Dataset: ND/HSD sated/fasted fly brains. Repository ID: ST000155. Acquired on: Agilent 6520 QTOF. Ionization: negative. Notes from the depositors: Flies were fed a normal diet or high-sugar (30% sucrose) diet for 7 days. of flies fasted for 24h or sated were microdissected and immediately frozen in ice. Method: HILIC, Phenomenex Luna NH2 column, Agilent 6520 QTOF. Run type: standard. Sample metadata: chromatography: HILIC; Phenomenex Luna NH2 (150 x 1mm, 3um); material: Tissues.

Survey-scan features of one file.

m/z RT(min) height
356.849 29.95 6.7e2
283.262 29.97 1.1e3
117.000 29.97 8.3e2
174.056 29.97 6.0e2
388.816 29.97 5.9e2
276.933 29.97 5.1e2
413.823 29.98 1.2e3
478.836 29.98 6.4e2
400.862 29.98 5.4e2
195.031 30.00 8.5e2
596.811 30.00 7.4e2
379.909 30.00 5.7e2
595.791 30.00 5.6e2
639.782 30.02 7.7e2
537.810 30.02 6.0e2
372.866 30.05 6.1e2
553.817 30.07 8.2e2
637.786 30.08 6.2e2
358.876 30.08 6.1e2
477.843 30.10 9.3e2
516.807 30.12 5.3e2
658.792 30.13 6.2e2
430.835 30.15 1.1e3
413.859 30.15 9.7e2
640.781 30.17 5.1e2
259.919 30.18 1.1e3
120.039 30.18 6.2e2
596.799 30.18 5.6e2
595.798 30.18 5.4e2
171.138 30.20 9.3e2
233.046 30.20 8.1e2
168.962 30.20 6.4e2
672.748 30.22 5.3e2
209.936 30.22 5.2e2
330.915 30.23 1.1e3
638.781 30.23 1.0e3
214.914 30.23 1.0e3
152.931 30.25 8.0e2
196.903 30.25 7.7e2
293.888 30.27 1.2e3
